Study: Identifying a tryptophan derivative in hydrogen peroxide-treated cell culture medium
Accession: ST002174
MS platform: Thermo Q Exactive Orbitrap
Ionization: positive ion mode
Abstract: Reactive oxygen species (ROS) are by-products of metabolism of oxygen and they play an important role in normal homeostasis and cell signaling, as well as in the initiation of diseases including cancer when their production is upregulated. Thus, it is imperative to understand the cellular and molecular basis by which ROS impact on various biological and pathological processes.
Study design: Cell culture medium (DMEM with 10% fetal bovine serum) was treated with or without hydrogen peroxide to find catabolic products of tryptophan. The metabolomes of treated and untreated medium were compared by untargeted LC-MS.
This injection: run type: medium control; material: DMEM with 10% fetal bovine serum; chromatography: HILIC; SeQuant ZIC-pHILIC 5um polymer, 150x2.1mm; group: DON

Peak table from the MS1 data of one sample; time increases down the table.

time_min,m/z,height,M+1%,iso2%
0.17,95.0608,3.2e5,-,-
0.17,76.0762,2.1e5,-,-
0.17,74.1084,8.4e4,-,-
0.17,207.1583,7.5e4,-,-
0.17,140.1067,6.6e4,-,-
0.17,282.1900,6.6e4,-,-
0.17,75.0559,6.0e4,-,-
0.17,103.0870,5.1e4,-,-
0.17,180.0439,4.9e4,-,-
0.17,168.1377,4.6e4,-,-
0.17,109.0763,4.3e4,-,-
0.17,111.0919,4.2e4,-,-
0.17,90.1071,3.9e4,-,-
0.17,103.0757,3.7e4,-,-
0.17,154.1221,3.2e4,-,-
0.17,152.0701,2.7e4,-,-
0.17,155.1537,2.6e4,-,-
0.20,124.0869,2.6e5,-,-
0.20,130.1589,2.5e5,5,-
0.20,125.0710,1.6e5,-,-
0.20,130.0862,6.7e4,-,-
0.20,89.0715,5.3e4,-,-
0.20,230.1378,4.7e4,-,-
0.20,216.1586,4.1e4,-,-
0.20,230.1742,3.3e4,-,-
0.20,238.1640,3.0e4,-,-
0.20,139.0864,3.0e4,-,-
0.20,126.0774,2.7e4,-,-
0.23,125.0821,2.9e5,-,-
0.23,100.0761,1.8e5,-,-
0.23,111.0555,1.3e5,-,-
0.23,86.0606,1.1e5,-,-
0.23,151.0960,1.0e5,-,-
0.23,74.0857,6.0e4,-,-
0.23,74.1089,5.4e4,-,-
0.23,83.0474,4.3e4,-,-
0.23,610.1826,4.0e4,58,35
0.23,83.0750,3.8e4,-,-
0.23,168.1224,3.8e4,-,-
0.23,129.0658,3.4e4,-,-
